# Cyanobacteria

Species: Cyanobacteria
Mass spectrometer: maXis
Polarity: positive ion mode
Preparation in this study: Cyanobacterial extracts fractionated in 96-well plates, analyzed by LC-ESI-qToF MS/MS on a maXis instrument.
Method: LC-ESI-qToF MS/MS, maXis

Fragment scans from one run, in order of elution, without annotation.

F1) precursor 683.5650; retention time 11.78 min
M/Z | Height
226.9474 | 1.000
613.3284 | 0.397
615.3466 | 0.342
625.4186 | 0.337
265.1582 | 0.299
431.2940 | 0.293
198.9803 | 0.283
447.9135 | 0.283
615.1442 | 0.283
258.1664 | 0.277
230.2054 | 0.272
270.9676 | 0.272
651.3832 | 0.272
474.9134 | 0.266
619.5237 | 0.266
638.7473 | 0.266
200.9502 | 0.255
294.9476 | 0.250
555.4579 | 0.250
600.9575 | 0.250
442.2321 | 0.244
520.5837 | 0.244
272.1843 | 0.239
411.1190 | 0.239
450.2995 | 0.239
486.3747 | 0.239
539.1725 | 0.239
575.3936 | 0.239
681.4051 | 0.239
241.1697 | 0.234
254.9435 | 0.234
430.1211 | 0.234
375.2196 | 0.228
602.4806 | 0.228
197.0732 | 0.223
437.8154 | 0.223

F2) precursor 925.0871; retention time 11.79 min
M/Z | Height
494.5657 | 1.000
495.5671 | 0.456
226.9487 | 0.432
922.0245 | 0.302
399.2699 | 0.142
430.9131 | 0.142
277.1480 | 0.134
922.6926 | 0.116
228.9570 | 0.110
651.8559 | 0.110
859.5479 | 0.108
367.2175 | 0.106
357.0420 | 0.102
158.9669 | 0.100
444.8515 | 0.100
541.0920 | 0.098
320.8632 | 0.096
243.9383 | 0.094
414.3129 | 0.090
573.3380 | 0.090
855.5810 | 0.090
923.0366 | 0.090
189.9121 | 0.088
362.9314 | 0.088
483.2417 | 0.088
517.4509 | 0.088
575.4222 | 0.088
537.6210 | 0.086
708.4461 | 0.086
922.7535 | 0.086
359.8754 | 0.084
460.7822 | 0.084
540.2364 | 0.084
662.9536 | 0.084
921.6379 | 0.084
298.9049 | 0.082

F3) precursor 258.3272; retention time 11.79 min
M/Z | Height
256.2989 | 1.000
180.9911 | 0.709
189.0875 | 0.595
240.1293 | 0.570
188.9945 | 0.557
256.1709 | 0.519
233.1982 | 0.456

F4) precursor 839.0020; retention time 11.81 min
M/Z | Height
226.9514 | 1.000
566.8896 | 0.353
158.9629 | 0.347
362.9248 | 0.217
702.8670 | 0.175
772.4855 | 0.134
173.0770 | 0.132
430.9130 | 0.117
634.8673 | 0.111
294.6775 | 0.104
836.5979 | 0.102
243.1050 | 0.100
704.8608 | 0.100
162.9992 | 0.098
499.9016 | 0.094
770.8495 | 0.094
835.6292 | 0.094
713.0986 | 0.091
309.1652 | 0.089
558.8349 | 0.089
267.9718 | 0.087
363.9146 | 0.087
244.1362 | 0.085
481.3621 | 0.085
314.2774 | 0.083
498.9005 | 0.083
585.4572 | 0.079
229.1135 | 0.077
330.8242 | 0.076
145.1015 | 0.074
265.2131 | 0.074
327.2216 | 0.074
465.2267 | 0.074
621.3935 | 0.074
285.1763 | 0.072
293.2103 | 0.072

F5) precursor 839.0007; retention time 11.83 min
M/Z | Height
226.9509 | 1.000
702.8602 | 0.268
566.8852 | 0.245
362.9287 | 0.230
430.9133 | 0.215
158.9628 | 0.192
634.8704 | 0.164
836.5748 | 0.130
498.9043 | 0.120
382.2919 | 0.102
771.5052 | 0.100
770.8614 | 0.099
583.2500 | 0.094
227.9635 | 0.092
567.8875 | 0.090
836.7393 | 0.087
265.9597 | 0.085
635.8640 | 0.085
303.0238 | 0.084
309.2111 | 0.082
298.9601 | 0.080
549.4588 | 0.080
566.7624 | 0.080
588.5337 | 0.080
506.3301 | 0.074
634.4597 | 0.072
803.5034 | 0.071
836.4938 | 0.071
323.1490 | 0.069
357.0911 | 0.069
504.9473 | 0.069
537.9122 | 0.069
619.4166 | 0.069
189.1205 | 0.067
293.1051 | 0.067
495.3519 | 0.067

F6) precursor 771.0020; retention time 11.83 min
M/Z | Height
226.9496 | 1.000
498.9030 | 0.484
430.9126 | 0.474
566.8917 | 0.427
362.9256 | 0.412
634.8655 | 0.228
158.9617 | 0.180
767.4971 | 0.143
90.0086 | 0.137
725.5089 | 0.122
195.0086 | 0.114
744.5162 | 0.108
215.1164 | 0.104
731.5195 | 0.101
322.2659 | 0.099
705.9169 | 0.099
363.1941 | 0.095
465.5193 | 0.095
642.4700 | 0.095
743.5228 | 0.095
122.0934 | 0.093
301.1733 | 0.093
457.2905 | 0.093
479.2518 | 0.091
505.4304 | 0.091
259.1331 | 0.089
351.1442 | 0.087
454.2909 | 0.087
395.2560 | 0.085
691.7339 | 0.085
281.1915 | 0.083
214.1339 | 0.081
245.0609 | 0.081
436.8294 | 0.081
620.8984 | 0.081
682.4850 | 0.081

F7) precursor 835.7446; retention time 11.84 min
M/Z | Height
226.9497 | 1.000
566.8870 | 0.502
158.9641 | 0.322
702.8582 | 0.270
294.9402 | 0.200
430.9076 | 0.189
362.9228 | 0.185
634.8740 | 0.137
467.2212 | 0.110
803.5630 | 0.103
320.2470 | 0.101
339.2792 | 0.096
454.7788 | 0.096
498.9005 | 0.096
500.8994 | 0.096
379.2242 | 0.094
756.5157 | 0.090
173.0772 | 0.088
175.0964 | 0.086
805.5129 | 0.086
319.2257 | 0.084
409.2814 | 0.084
167.1440 | 0.082
729.5690 | 0.082
227.9525 | 0.081
259.1235 | 0.081
362.9628 | 0.081
268.7676 | 0.079
337.1748 | 0.079
498.3150 | 0.079
530.8276 | 0.079
160.0805 | 0.077
276.1519 | 0.075
298.9601 | 0.075
568.8889 | 0.075
657.3448 | 0.075

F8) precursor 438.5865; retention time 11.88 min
M/Z | Height
226.9527 | 1.000
301.1866 | 0.897
371.1560 | 0.897
304.9004 | 0.880
394.3894 | 0.880
239.2602 | 0.845
271.7345 | 0.845
158.9622 | 0.707
260.1139 | 0.707
436.5043 | 0.690
372.1609 | 0.655
391.1002 | 0.655
288.9458 | 0.638
357.3012 | 0.621
401.2682 | 0.621
436.4360 | 0.587
286.2995 | 0.569

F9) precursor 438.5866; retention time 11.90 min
M/Z | Height
371.1621 | 1.000
436.2333 | 0.970
204.1077 | 0.803
243.2503 | 0.727
398.2395 | 0.727
158.9615 | 0.652
277.1704 | 0.652
226.9516 | 0.637
399.2250 | 0.576
436.3031 | 0.576
311.1061 | 0.546
400.1989 | 0.546

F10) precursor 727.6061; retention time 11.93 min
M/Z | Height
685.4332 | 1.000
524.8416 | 0.317
687.4440 | 0.242
320.8630 | 0.235
686.4317 | 0.228
508.7993 | 0.206
294.9369 | 0.196
252.8887 | 0.174
508.4781 | 0.174
566.8890 | 0.171
213.0224 | 0.167
643.1901 | 0.167
510.7944 | 0.164
122.0953 | 0.160
158.9571 | 0.160
173.1528 | 0.160
681.0858 | 0.160
331.2113 | 0.157
422.9034 | 0.157
124.1157 | 0.153
185.0886 | 0.153
574.1808 | 0.153
195.1221 | 0.142
240.9777 | 0.142
292.1989 | 0.142
323.8641 | 0.142
327.2466 | 0.142
595.8742 | 0.142
723.4717 | 0.142
360.8873 | 0.139
610.3599 | 0.139
412.9928 | 0.135
415.0985 | 0.135
226.9465 | 0.132
660.4492 | 0.132
414.3244 | 0.128

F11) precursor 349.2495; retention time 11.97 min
M/Z | Height
347.2720 | 1.000
347.2177 | 0.773
235.1219 | 0.602
263.1102 | 0.443
227.0020 | 0.432
347.3418 | 0.432
333.2441 | 0.420

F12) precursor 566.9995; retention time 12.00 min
M/Z | Height
227.0599 | 1.000
363.1022 | 0.462
431.1186 | 0.381
295.0792 | 0.260
159.0400 | 0.236
522.8132 | 0.205
432.1252 | 0.112
228.0592 | 0.103
364.1150 | 0.100
431.1793 | 0.095
564.8830 | 0.088
273.2393 | 0.080
441.4785 | 0.074
524.8125 | 0.073
293.0981 | 0.066
429.1357 | 0.065
530.2759 | 0.065
361.2054 | 0.062
63.9179 | 0.060
436.0954 | 0.060
365.0995 | 0.059
527.1772 | 0.059
157.0616 | 0.057
499.1457 | 0.057
520.8140 | 0.057
387.2517 | 0.056
506.8246 | 0.056
511.8060 | 0.056
523.7961 | 0.056
266.0873 | 0.054
315.3404 | 0.054

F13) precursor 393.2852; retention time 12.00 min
M/Z | Height
227.0587 | 1.000
159.0385 | 0.709
391.3710 | 0.530
391.3340 | 0.436
326.4006 | 0.410
323.2436 | 0.393
299.1832 | 0.351
372.4365 | 0.333
164.1574 | 0.308
347.9596 | 0.299
352.9797 | 0.222

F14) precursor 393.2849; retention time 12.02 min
M/Z | Height
227.0610 | 1.000
159.0402 | 0.565
191.0643 | 0.382
108.1320 | 0.336
257.0862 | 0.336
391.3837 | 0.336
183.9316 | 0.328
258.0926 | 0.321
291.2997 | 0.321
309.2725 | 0.282
229.0554 | 0.275

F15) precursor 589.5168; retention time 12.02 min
M/Z | Height
587.8370 | 1.000
525.5470 | 0.165
159.0402 | 0.144
526.5671 | 0.142
227.0590 | 0.139
352.9719 | 0.139
539.4697 | 0.132
293.3486 | 0.124
520.6849 | 0.124
586.7448 | 0.124
459.5525 | 0.116
555.6461 | 0.116
587.1472 | 0.116
587.6586 | 0.114
317.3657 | 0.111
551.5948 | 0.111
135.0604 | 0.109
231.0344 | 0.109
243.0362 | 0.106
276.2353 | 0.106
407.3907 | 0.106
321.0180 | 0.104
372.3215 | 0.101
447.4967 | 0.101
558.6343 | 0.101
184.0396 | 0.099
275.2304 | 0.099
389.0363 | 0.099
228.1375 | 0.096
451.1676 | 0.096
488.6797 | 0.096
541.9413 | 0.096
556.1483 | 0.096
353.0648 | 0.094
170.1692 | 0.091
525.1093 | 0.091

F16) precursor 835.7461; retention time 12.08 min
M/Z | Height
227.0609 | 1.000
567.1594 | 0.261
703.1941 | 0.221
431.1183 | 0.196
363.1016 | 0.175
635.1747 | 0.152
291.3266 | 0.104
636.1820 | 0.100
832.0594 | 0.087
585.7582 | 0.085
244.2508 | 0.082
364.1166 | 0.078
771.2436 | 0.078
353.2607 | 0.076
729.9175 | 0.076
215.1585 | 0.075
241.2332 | 0.073
799.9325 | 0.073
593.1136 | 0.072
293.0176 | 0.070
159.0379 | 0.069
269.2135 | 0.067
266.0937 | 0.066
567.6274 | 0.066
834.0858 | 0.066
322.1671 | 0.064
746.8038 | 0.064
295.0964 | 0.063
531.0873 | 0.063
772.8660 | 0.063
521.6978 | 0.061
389.4443 | 0.060
429.4242 | 0.060
768.7102 | 0.060
315.3437 | 0.058
337.0883 | 0.058

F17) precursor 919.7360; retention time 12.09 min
M/Z | Height
578.5682 | 1.000
563.5334 | 0.987
536.5005 | 0.873
604.5569 | 0.835
477.4918 | 0.688
491.4804 | 0.673
622.5779 | 0.619
227.0604 | 0.576
506.5127 | 0.563
534.5177 | 0.551
579.5685 | 0.495
564.5359 | 0.475
518.4802 | 0.470
535.4904 | 0.444
623.5795 | 0.421
609.5579 | 0.393
651.5889 | 0.343
520.4946 | 0.340
902.9864 | 0.332
507.5132 | 0.330
535.5277 | 0.320
519.5292 | 0.312
580.5754 | 0.305
591.5449 | 0.284
492.4810 | 0.272
448.4779 | 0.251
550.5217 | 0.246
478.4979 | 0.239
521.4664 | 0.231
901.9731 | 0.228
565.5460 | 0.221
476.4856 | 0.218
477.4521 | 0.211
485.4723 | 0.203
459.4368 | 0.195
610.5654 | 0.190

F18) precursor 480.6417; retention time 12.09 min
M/Z | Height
464.7427 | 1.000
477.5358 | 0.897
441.5055 | 0.824
395.3115 | 0.735
178.0428 | 0.618
326.0517 | 0.603
413.9411 | 0.603
301.2870 | 0.588
408.0172 | 0.588
136.1729 | 0.573
343.1823 | 0.573
363.0993 | 0.573
411.3613 | 0.573
436.1077 | 0.559
442.5245 | 0.559
161.8345 | 0.544
266.0938 | 0.544
477.5836 | 0.544
227.0597 | 0.529

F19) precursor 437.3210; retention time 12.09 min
M/Z | Height
219.2627 | 1.000
181.0729 | 0.887
233.2223 | 0.830
184.9749 | 0.793
263.3312 | 0.774
369.3695 | 0.774
165.0870 | 0.736
230.1376 | 0.736
321.0157 | 0.679
434.3470 | 0.679
252.9948 | 0.660
371.3313 | 0.623

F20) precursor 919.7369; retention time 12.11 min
M/Z | Height
578.5670 | 1.000
563.5361 | 0.670
477.4903 | 0.618
506.5123 | 0.618
535.5272 | 0.498
564.5409 | 0.480
604.5565 | 0.480
518.4824 | 0.467
651.5949 | 0.465
559.5012 | 0.440
536.4957 | 0.418
622.5833 | 0.350
535.4998 | 0.320
227.0622 | 0.308
549.5115 | 0.308
591.5463 | 0.295
491.4760 | 0.290
901.9861 | 0.283
534.5149 | 0.255
579.5558 | 0.255
476.4866 | 0.252
851.9070 | 0.230
605.5593 | 0.225
653.6205 | 0.220
519.5222 | 0.210
508.5140 | 0.205
503.4848 | 0.203
503.5212 | 0.203
583.5089 | 0.200
902.9814 | 0.200
478.4960 | 0.195
507.5170 | 0.185
550.5151 | 0.185
448.4402 | 0.178
520.5344 | 0.175
701.6897 | 0.175

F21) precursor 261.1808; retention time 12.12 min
M/Z | Height
189.0707 | 1.000
243.2565 | 0.622
117.9755 | 0.585
259.1490 | 0.585
259.2932 | 0.573
259.2220 | 0.561
259.2022 | 0.378

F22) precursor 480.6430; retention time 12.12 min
M/Z | Height
478.5258 | 1.000
442.5124 | 0.791
196.2107 | 0.778
477.3188 | 0.666
165.1255 | 0.611
478.7707 | 0.611
279.0878 | 0.597
327.8625 | 0.583
438.6674 | 0.583
478.4807 | 0.583
209.1341 | 0.569
446.9915 | 0.569
172.1954 | 0.528
204.0046 | 0.528
227.0610 | 0.500
243.0424 | 0.500
439.4943 | 0.500
468.3591 | 0.486
441.5193 | 0.430

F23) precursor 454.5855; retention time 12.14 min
M/Z | Height
452.7369 | 1.000
452.5170 | 0.141
452.6950 | 0.121
436.6976 | 0.095
388.8878 | 0.084
452.8613 | 0.076
165.0030 | 0.070
201.0447 | 0.068
450.1120 | 0.065
395.3482 | 0.063
173.1609 | 0.062
420.4679 | 0.062
437.7108 | 0.062
343.1612 | 0.059
371.3396 | 0.059
385.3663 | 0.059
447.0934 | 0.059
452.4420 | 0.059
288.0986 | 0.057
386.3633 | 0.057
318.2676 | 0.056
413.4534 | 0.054
321.0181 | 0.051
385.3263 | 0.049

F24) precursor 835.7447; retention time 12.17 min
M/Z | Height
227.0607 | 1.000
703.2030 | 0.438
567.1632 | 0.377
363.1077 | 0.241
635.1904 | 0.212
159.0378 | 0.197
431.1251 | 0.193
228.0618 | 0.153
129.1334 | 0.132
203.2468 | 0.132
499.1420 | 0.132
427.4031 | 0.109
833.9426 | 0.109
364.1219 | 0.105
772.2424 | 0.105
176.1945 | 0.103
771.8672 | 0.101
489.5573 | 0.099
552.6301 | 0.099
832.9514 | 0.099
337.3419 | 0.096
792.1743 | 0.096
225.1296 | 0.094
296.3543 | 0.094
297.2661 | 0.094
321.8863 | 0.090
539.1847 | 0.090
568.1532 | 0.090
753.9391 | 0.090
790.2537 | 0.090
833.8696 | 0.090
209.1434 | 0.088
293.0972 | 0.088
306.2911 | 0.088
433.1134 | 0.088
652.8127 | 0.088

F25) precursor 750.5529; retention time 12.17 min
M/Z | Height
709.7244 | 1.000
711.7250 | 0.359
227.0593 | 0.215
710.7277 | 0.203
712.7263 | 0.181
713.7354 | 0.068
747.2181 | 0.065
333.3541 | 0.054
207.1761 | 0.053
695.7018 | 0.053
747.9196 | 0.052
748.9435 | 0.052
601.4202 | 0.050
233.1169 | 0.049
579.6439 | 0.049
638.5995 | 0.049
159.0389 | 0.048
685.7578 | 0.048
710.8531 | 0.048
329.3723 | 0.047
229.0682 | 0.046
730.1089 | 0.046
559.0831 | 0.045
243.0431 | 0.043
527.5312 | 0.043
594.5131 | 0.042
748.2294 | 0.042
470.5256 | 0.041
494.8047 | 0.041
511.1557 | 0.041
473.3797 | 0.040
495.8314 | 0.040
521.4772 | 0.040
613.7502 | 0.040
714.4825 | 0.040
486.5670 | 0.038

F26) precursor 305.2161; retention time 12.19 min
M/Z | Height
303.2805 | 1.000
236.2419 | 0.397
179.1684 | 0.301
231.2025 | 0.294
122.1567 | 0.265
290.1798 | 0.257

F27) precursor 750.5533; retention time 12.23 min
M/Z | Height
709.7252 | 1.000
711.7252 | 0.568
710.7278 | 0.490
712.7262 | 0.238
693.6852 | 0.068
713.7292 | 0.050
227.0611 | 0.044
747.1980 | 0.027
656.6449 | 0.021
683.7650 | 0.021
694.6948 | 0.021

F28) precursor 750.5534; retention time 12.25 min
M/Z | Height
709.7241 | 1.000
711.7247 | 0.474
710.7282 | 0.409
712.7267 | 0.204
713.7244 | 0.050
694.6832 | 0.037
695.6922 | 0.028
693.6847 | 0.027
696.6823 | 0.021
653.6315 | 0.021

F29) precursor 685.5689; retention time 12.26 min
M/Z | Height
683.7633 | 1.000
227.0607 | 0.123
385.3042 | 0.103
621.7889 | 0.099
241.2555 | 0.097
341.1845 | 0.097
266.1042 | 0.095
139.1017 | 0.090
151.1807 | 0.088
421.0435 | 0.086
550.4509 | 0.086
363.1068 | 0.082
666.8164 | 0.082
176.0436 | 0.080
391.3804 | 0.080
609.4370 | 0.080
626.9767 | 0.078
683.9470 | 0.078
159.0380 | 0.076
569.8221 | 0.076
355.2424 | 0.074
614.6570 | 0.074
433.5022 | 0.072
529.6951 | 0.072
546.4092 | 0.072
419.4154 | 0.070
621.7224 | 0.070
682.7265 | 0.070
158.0989 | 0.068
559.5859 | 0.068
603.7354 | 0.068
615.6283 | 0.066

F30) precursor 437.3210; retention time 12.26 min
M/Z | Height
371.3480 | 1.000
435.5063 | 0.722
243.2352 | 0.684
372.3430 | 0.633
217.0406 | 0.582
313.2449 | 0.582
413.1165 | 0.557
435.4565 | 0.557
184.9776 | 0.544
369.1371 | 0.544
303.3367 | 0.532
252.9986 | 0.481
203.1528 | 0.468
159.0414 | 0.456
248.0553 | 0.443
323.0296 | 0.443
435.3152 | 0.443

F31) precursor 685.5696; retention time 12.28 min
M/Z | Height
683.7675 | 1.000
227.0609 | 0.247
363.0999 | 0.201
682.7639 | 0.184
665.7735 | 0.134
683.9068 | 0.125
683.8563 | 0.119
164.1887 | 0.102
505.9265 | 0.098
417.4130 | 0.096
270.1235 | 0.092
287.7951 | 0.090
481.2121 | 0.090
515.2098 | 0.090
678.9208 | 0.088
147.1358 | 0.086
196.2042 | 0.086
285.1504 | 0.084
380.1162 | 0.084
495.8273 | 0.084
540.1330 | 0.084
295.0735 | 0.082
499.1467 | 0.082
583.8837 | 0.082
286.2405 | 0.080
671.8028 | 0.080
341.1768 | 0.079
623.9613 | 0.079
228.0692 | 0.077
346.4182 | 0.077
364.2475 | 0.077

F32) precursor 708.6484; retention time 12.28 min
M/Z | Height
495.5054 | 1.000
663.7780 | 0.752
551.5969 | 0.511
439.4156 | 0.343
664.7776 | 0.307
496.5096 | 0.288
552.5981 | 0.240
607.6874 | 0.179
665.7775 | 0.142
608.6915 | 0.129
553.5961 | 0.090
227.0617 | 0.085
440.4259 | 0.084
705.7781 | 0.072
706.8098 | 0.056
290.2441 | 0.053
497.5150 | 0.047
383.3275 | 0.044
384.3289 | 0.043
706.9370 | 0.040
442.4931 | 0.040
459.5030 | 0.039
574.2415 | 0.037
665.8416 | 0.037
448.1092 | 0.035
451.4357 | 0.035
499.5106 | 0.035
235.0754 | 0.034
669.6634 | 0.034
455.7175 | 0.033
159.0389 | 0.033
219.2018 | 0.033
337.0899 | 0.033
431.1299 | 0.033
706.8629 | 0.033
321.7972 | 0.031

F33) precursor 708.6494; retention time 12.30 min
M/Z | Height
663.7775 | 1.000
495.5067 | 0.646
664.7808 | 0.329
551.5964 | 0.296
496.5114 | 0.208
439.4167 | 0.160
607.6863 | 0.114
552.6031 | 0.107
665.7875 | 0.097
608.6897 | 0.053
553.5999 | 0.050
440.4215 | 0.049
497.5132 | 0.034
705.7742 | 0.031

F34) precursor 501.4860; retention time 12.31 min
M/Z | Height
227.0612 | 1.000
437.4481 | 0.222
363.1031 | 0.187
499.6075 | 0.121
159.0407 | 0.107
184.9761 | 0.103
228.0785 | 0.083
221.2226 | 0.080
499.7050 | 0.077
365.0985 | 0.074
268.1026 | 0.071
498.5532 | 0.066
253.0027 | 0.065
381.4199 | 0.063
499.1490 | 0.060
499.9498 | 0.059
431.1181 | 0.057
297.7543 | 0.056
468.5123 | 0.054
160.0376 | 0.053
231.2036 | 0.053
245.1771 | 0.053
459.1730 | 0.042

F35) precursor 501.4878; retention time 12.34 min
M/Z | Height
227.0628 | 1.000
363.1049 | 0.590
159.0405 | 0.179
184.9784 | 0.132
364.1028 | 0.123
295.0848 | 0.107
228.0663 | 0.105
437.4461 | 0.103
431.1202 | 0.097
239.2427 | 0.092
177.1985 | 0.089
438.4661 | 0.089
427.4842 | 0.079
203.1681 | 0.074
321.0182 | 0.073
252.9984 | 0.071
91.0207 | 0.069
499.8062 | 0.066
229.0757 | 0.065
217.2007 | 0.063
231.2047 | 0.063
464.4216 | 0.061
366.0565 | 0.060
411.4748 | 0.058
499.5828 | 0.058
433.1308 | 0.040

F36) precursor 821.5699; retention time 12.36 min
M/Z | Height
685.6042 | 1.000
686.6080 | 0.383
431.0125 | 0.243
687.6039 | 0.123
363.0119 | 0.094
227.0032 | 0.074
159.0037 | 0.069
493.9729 | 0.062
817.6470 | 0.061
473.3575 | 0.060
499.0303 | 0.060
158.2040 | 0.059
162.1719 | 0.058
482.8708 | 0.054
753.6075 | 0.054
146.1174 | 0.052
157.0745 | 0.052
226.7450 | 0.052
161.1455 | 0.051
164.1814 | 0.051
106.9939 | 0.049
383.2465 | 0.048
395.3611 | 0.048
690.0466 | 0.048
163.1633 | 0.047
242.9882 | 0.047
726.6317 | 0.047
160.1661 | 0.045
500.0652 | 0.045
570.3901 | 0.045
134.1349 | 0.044
295.0032 | 0.044
367.3004 | 0.044
688.6096 | 0.044
736.7363 | 0.044
160.1476 | 0.043

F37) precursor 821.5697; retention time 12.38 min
M/Z | Height
685.4324 | 1.000
686.4366 | 0.486
163.1232 | 0.214
226.9494 | 0.177
164.1425 | 0.088
818.6247 | 0.082
149.1321 | 0.064
135.0017 | 0.060
113.9521 | 0.057
488.8472 | 0.057
339.2192 | 0.056
687.4330 | 0.056
265.9680 | 0.055
268.1059 | 0.055
805.5378 | 0.055
117.0533 | 0.054
541.4327 | 0.051
157.0951 | 0.050
438.3094 | 0.050
747.5027 | 0.050
430.9134 | 0.049
751.2180 | 0.049
818.5798 | 0.049
159.0919 | 0.048
162.1069 | 0.048
432.9680 | 0.048
116.1057 | 0.047
340.3528 | 0.047
379.1877 | 0.047
516.8925 | 0.047
592.4968 | 0.047
817.6306 | 0.047
165.1304 | 0.046
362.9272 | 0.046
420.8915 | 0.046
490.8909 | 0.046

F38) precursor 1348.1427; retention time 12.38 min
M/Z | Height
685.4324 | 1.000
686.4307 | 0.422
687.4418 | 0.178
226.9450 | 0.154
702.8660 | 0.101
362.9205 | 0.098
537.9053 | 0.091
838.8208 | 0.073
686.5383 | 0.069
566.8837 | 0.064
556.8550 | 0.061
496.9146 | 0.059
770.8632 | 0.058
213.1092 | 0.055
430.9174 | 0.054
691.2131 | 0.054
399.2049 | 0.053
533.1251 | 0.053
634.8784 | 0.053
674.8923 | 0.050
1019.7471 | 0.050
492.0601 | 0.049
668.4865 | 0.049
688.4585 | 0.049
907.4678 | 0.049
568.9225 | 0.048
437.4101 | 0.047
498.8952 | 0.047
675.8439 | 0.047
1110.7992 | 0.047
498.9396 | 0.045
1178.7786 | 0.045
158.9614 | 0.044
456.8419 | 0.044
1140.3064 | 0.044
1301.1768 | 0.044

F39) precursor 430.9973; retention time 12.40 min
M/Z | Height
226.9492 | 1.000
158.9623 | 0.180
429.3159 | 0.151
428.7259 | 0.052
159.9703 | 0.050
184.8840 | 0.047
364.1529 | 0.044
312.2935 | 0.043
227.8195 | 0.039
292.9303 | 0.039
294.9353 | 0.036
428.2296 | 0.036
177.1108 | 0.035
226.9012 | 0.035
111.0415 | 0.034
415.2763 | 0.033
90.9832 | 0.033
221.1407 | 0.033
227.9507 | 0.033
156.9830 | 0.032
362.9135 | 0.032
429.3854 | 0.031
96.9354 | 0.030
293.9871 | 0.030
311.2850 | 0.030

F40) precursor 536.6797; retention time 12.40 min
M/Z | Height
284.2916 | 1.000
401.9317 | 0.871
265.9641 | 0.678
533.3406 | 0.570
215.7904 | 0.538
535.1490 | 0.527
197.9760 | 0.505
308.8006 | 0.495
479.2587 | 0.484
226.2512 | 0.463
533.8239 | 0.452
509.0814 | 0.441
534.8431 | 0.441
226.9417 | 0.430
434.9581 | 0.430
283.3269 | 0.420
364.9204 | 0.420
336.8038 | 0.409
270.2727 | 0.398
283.0523 | 0.398
534.5656 | 0.398
481.2474 | 0.387
534.6243 | 0.387
77.0639 | 0.376
151.1463 | 0.376
436.4951 | 0.376
453.7789 | 0.376
404.9111 | 0.344
